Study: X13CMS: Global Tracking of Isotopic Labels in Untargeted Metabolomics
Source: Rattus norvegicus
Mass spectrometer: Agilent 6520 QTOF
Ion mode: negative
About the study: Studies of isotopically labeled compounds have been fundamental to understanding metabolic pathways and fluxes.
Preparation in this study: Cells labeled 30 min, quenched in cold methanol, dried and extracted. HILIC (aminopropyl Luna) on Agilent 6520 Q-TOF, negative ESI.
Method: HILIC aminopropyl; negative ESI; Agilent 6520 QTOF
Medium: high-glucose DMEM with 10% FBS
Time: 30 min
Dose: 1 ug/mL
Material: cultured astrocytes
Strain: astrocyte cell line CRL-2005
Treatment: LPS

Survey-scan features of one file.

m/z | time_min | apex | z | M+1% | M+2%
241.080 | 2.59 | 1.2e4 | - | - | -
99.006 | 2.59 | 5.3e3 | - | - | -
178.964 | 2.59 | 2.4e3 | - | - | -
156.953 | 2.61 | 2.4e3 | - | - | -
304.081 | 2.62 | 3.6e3 | - | - | -
200.944 | 2.62 | 2.7e3 | - | - | -
56.996 | 2.64 | 7.1e3 | - | - | -
791.538 | 2.65 | 3.3e3 | - | - | -
341.191 | 2.67 | 2.4e3 | - | - | -
277.057 | 2.69 | 3.9e3 | - | - | -
188.938 | 2.69 | 3.6e3 | - | - | -
309.169 | 2.69 | 3.2e3 | - | - | -
247.053 | 2.70 | 5.9e3 | - | - | -
116.960 | 2.72 | 4.9e3 | - | - | -
122.967 | 2.72 | 4.3e3 | - | - | -
166.956 | 2.72 | 3.6e3 | - | - | -
100.985 | 2.75 | 6.8e3 | - | - | -
325.069 | 2.76 | 3.4e3 | - | - | -
344.978 | 2.76 | 3.1e3 | - | - | -
243.028 | 2.76 | 2.8e3 | - | - | -
134.972 | 2.79 | 7.7e3 | - | - | -
792.538 | 2.79 | 3.7e3 | - | - | -
604.379 | 2.79 | 3.2e3 | - | - | -
174.960 | 2.79 | 2.6e3 | - | - | -
403.302 | 2.81 | 3.2e3 | - | - | -
357.145 | 2.81 | 2.8e3 | - | - | -
664.427 | 2.81 | 2.6e3 | 1 | 55 | -
717.480 | 2.83 | 5.0e3 | 1 | 43 | 20
777.512 | 2.83 | 3.7e3 | 1 | 58 | -
255.025 | 2.83 | 3.6e3 | - | - | -
135.042 | 2.83 | 2.5e3 | - | - | -
257.066 | 2.86 | 2.5e3 | - | - | -
103.016 | 2.92 | 7.0e3 | - | - | -
82.030 | 2.94 | 9.6e3 | - | - | -
174.954 | 2.94 | 2.5e3 | - | - | -
313.160 | 2.97 | 3.3e3 | - | - | -
135.048 | 3.00 | 3.0e3 | - | - | -
211.061 | 3.01 | 7.3e3 | - | - | -
540.267 | 3.03 | 3.3e3 | - | - | -
60.993 | 3.06 | 6.0e3 | - | - | -
263.044 | 3.08 | 5.2e3 | - | - | -
539.252 | 3.09 | 2.3e3 | - | - | -
325.082 | 3.12 | 3.0e3 | - | - | -
267.069 | 3.12 | 2.9e3 | - | - | -
230.986 | 3.12 | 2.6e3 | - | - | -
375.126 | 3.12 | 2.6e3 | - | - | -
650.411 | 3.12 | 2.6e3 | - | - | -
243.026 | 3.14 | 4.5e3 | - | - | -
294.981 | 3.14 | 3.9e3 | - | - | -
251.125 | 3.14 | 3.1e3 | - | - | -
234.085 | 3.15 | 3.1e3 | - | - | -
311.290 | 3.17 | 5.9e3 | - | - | -
313.163 | 3.17 | 5.7e3 | - | - | -
763.501 | 3.17 | 3.6e3 | 1 | 70 | -
525.242 | 3.17 | 2.9e3 | - | - | -
290.065 | 3.20 | 2.5e3 | - | - | -
287.092 | 3.22 | 5.7e3 | - | - | -
285.174 | 3.22 | 3.5e3 | - | - | -
117.025 | 3.27 | 2.3e3 | - | - | -
225.074 | 3.28 | 3.1e3 | - | - | -
152.059 | 3.33 | 5.0e3 | - | - | -
325.075 | 3.33 | 3.1e3 | - | - | -
225.077 | 3.36 | 3.3e3 | - | - | -
290.068 | 3.36 | 2.5e3 | - | - | -
244.984 | 3.37 | 6.5e3 | - | - | -
202.073 | 3.40 | 3.1e3 | - | - | -
255.029 | 3.45 | 2.7e3 | - | - | -
267.071 | 3.47 | 3.3e3 | - | - | -
235.060 | 3.48 | 3.2e3 | - | - | -
305.097 | 3.50 | 3.4e3 | - | - | -
234.085 | 3.50 | 3.3e3 | - | - | -
145.031 | 3.52 | 4.2e3 | - | - | -
194.060 | 3.52 | 4.1e3 | - | - | -
104.026 | 3.53 | 8.9e3 | - | - | -
120.029 | 3.53 | 7.4e3 | - | - | -
256.091 | 3.53 | 2.5e3 | - | - | -
255.087 | 3.55 | 4.6e3 | - | - | -
294.104 | 3.55 | 2.9e3 | - | - | -
135.064 | 3.56 | 1.1e4 | - | - | -
74.024 | 3.56 | 7.9e3 | - | - | -
251.043 | 3.56 | 7.0e3 | - | - | -
212.065 | 3.56 | 3.3e3 | - | - | -
174.042 | 3.56 | 3.1e3 | - | - | -
221.062 | 3.56 | 2.6e3 | - | - | -
427.148 | 3.56 | 2.5e3 | - | - | -
375.127 | 3.58 | 4.3e3 | - | - | -
136.052 | 3.58 | 3.4e3 | - | - | -
194.988 | 3.59 | 1.2e4 | - | - | -
276.066 | 3.59 | 8.8e3 | - | - | -
132.021 | 3.59 | 3.2e3 | - | - | -
130.992 | 3.61 | 3.0e3 | - | - | -
158.117 | 3.61 | 2.8e3 | - | - | -
235.059 | 3.62 | 2.7e3 | - | - | -
294.101 | 3.62 | 2.6e3 | - | - | -
101.058 | 3.64 | 7.5e3 | - | - | -
272.082 | 3.65 | 2.8e3 | - | - | -
203.053 | 3.65 | 2.6e3 | - | - | -
267.077 | 3.67 | 2.7e3 | - | - | -
497.335 | 3.69 | 4.2e3 | - | - | -
275.094 | 3.69 | 2.6e3 | - | - | -
200.164 | 3.69 | 2.5e3 | - | - | -
233.053 | 3.70 | 6.1e3 | - | - | -
202.070 | 3.72 | 2.8e3 | - | - | -
137.034 | 3.73 | 2.6e3 | - | - | -
309.155 | 3.73 | 2.4e3 | - | - | -
324.087 | 3.75 | 2.4e3 | - | - | -
351.101 | 3.80 | 2.7e3 | - | - | -
342.243 | 3.81 | 2.7e3 | - | - | -
275.099 | 3.81 | 2.7e3 | - | - | -
293.174 | 3.81 | 2.4e3 | - | - | -
209.066 | 3.84 | 1.1e4 | 1 | 14 | -
233.055 | 3.84 | 6.1e3 | - | - | -
288.103 | 3.86 | 4.2e3 | - | - | -
327.229 | 3.91 | 3.2e3 | - | - | -
287.099 | 3.91 | 2.7e3 | - | - | -
258.106 | 3.91 | 2.7e3 | - | - | -
329.253 | 3.91 | 2.5e3 | - | - | -
163.059 | 3.92 | 8.9e3 | - | - | -
274.061 | 3.92 | 2.6e3 | - | - | -
94.005 | 3.95 | 6.8e3 | - | - | -
251.092 | 3.95 | 5.6e3 | - | - | -
201.033 | 3.97 | 6.9e3 | - | - | -
433.311 | 3.97 | 2.5e3 | - | - | -
325.070 | 3.98 | 3.6e3 | - | - | -
230.995 | 4.00 | 5.9e3 | - | - | -
283.108 | 4.00 | 5.3e3 | - | - | -
567.528 | 4.00 | 5.3e3 | 1 | 41 | -
527.325 | 4.03 | 4.1e3 | - | - | -
203.050 | 4.03 | 4.0e3 | - | - | -
265.144 | 4.05 | 1.1e4 | 1 | 17 | -
223.079 | 4.05 | 6.4e3 | - | - | -
365.262 | 4.05 | 5.2e3 | - | - | -
509.345 | 4.05 | 4.3e3 | 1 | 40 | -
568.533 | 4.05 | 2.3e3 | - | - | -
248.977 | 4.06 | 6.8e3 | - | - | -
281.034 | 4.06 | 5.2e3 | - | - | -
483.356 | 4.06 | 4.4e3 | - | - | -
495.328 | 4.06 | 4.1e3 | - | - | -
276.072 | 4.06 | 2.3e3 | - | - | -
282.107 | 4.08 | 4.8e3 | - | - | -
449.341 | 4.08 | 4.5e3 | - | - | -
306.055 | 4.09 | 1.1e4 | - | - | -
157.005 | 4.09 | 5.4e3 | - | - | -
477.336 | 4.09 | 5.4e3 | - | - | -
260.113 | 4.09 | 2.7e3 | - | - | -
254.093 | 4.11 | 6.9e3 | - | - | -
339.198 | 4.11 | 4.5e3 | - | - | -
367.242 | 4.11 | 2.8e3 | - | - | -
286.270 | 4.11 | 2.6e3 | - | - | -
328.228 | 4.12 | 3.2e3 | - | - | -
221.061 | 4.12 | 2.8e3 | - | - | -
304.087 | 4.14 | 2.6e3 | - | - | -
233.062 | 4.16 | 6.0e3 | - | - | -
249.043 | 4.16 | 4.6e3 | - | - | -
303.229 | 4.19 | 4.3e3 | - | - | -
194.987 | 4.19 | 2.9e3 | - | - | -
221.065 | 4.19 | 2.3e3 | - | - | -
245.081 | 4.20 | 3.7e3 | - | - | -
639.336 | 4.22 | 3.5e3 | - | - | -
275.101 | 4.25 | 2.6e3 | - | - | -
526.258 | 4.25 | 2.3e3 | - | - | -
282.249 | 4.28 | 8.7e3 | - | - | -
163.005 | 4.28 | 5.4e3 | - | - | -
244.064 | 4.28 | 5.1e3 | - | - | -
234.079 | 4.28 | 2.7e3 | - | - | -
431.072 | 4.31 | 6.2e3 | 1 | 32 | -
107.048 | 4.31 | 5.8e3 | - | - | -
166.078 | 4.33 | 4.2e3 | - | - | -
312.166 | 4.33 | 2.6e3 | - | - | -
265.047 | 4.34 | 5.8e3 | - | - | -
156.998 | 4.36 | 5.5e3 | - | - | -
201.047 | 4.39 | 4.8e3 | - | - | -
136.050 | 4.39 | 3.2e3 | - | - | -
136.982 | 4.41 | 3.1e3 | - | - | -
194.056 | 4.41 | 3.0e3 | - | - | -
271.226 | 4.42 | 2.4e3 | - | - | -
225.092 | 4.45 | 9.0e3 | - | - | -
203.001 | 4.45 | 7.2e3 | - | - | -
286.104 | 4.45 | 5.8e3 | - | - | -
226.085 | 4.45 | 5.3e3 | - | - | -
137.968 | 4.45 | 3.8e3 | - | - | -
279.230 | 4.47 | 9.1e3 | - | - | -
378.289 | 4.47 | 4.2e3 | - | - | -
267.230 | 4.50 | 4.4e3 | - | - | -
481.311 | 4.53 | 3.5e3 | - | - | -
885.539 | 4.55 | 3.7e3 | - | - | -
467.299 | 4.55 | 2.8e3 | - | - | -
245.021 | 4.56 | 4.0e3 | - | - | -
337.231 | 4.58 | 5.5e3 | - | - | -
144.991 | 4.59 | 1.2e4 | - | - | -
511.466 | 4.59 | 4.3e3 | 1 | 35 | -
245.084 | 4.59 | 3.0e3 | - | - | -
294.101 | 4.61 | 2.4e3 | - | - | -
300.197 | 4.66 | 5.7e3 | - | - | -
407.296 | 4.66 | 4.6e3 | 1 | 32 | -
332.015 | 4.66 | 2.4e3 | - | - | -
257.062 | 4.67 | 3.1e3 | - | - | -
351.123 | 4.67 | 2.7e3 | - | - | -
245.025 | 4.70 | 4.6e3 | - | - | -
481.301 | 4.70 | 3.3e3 | - | - | -
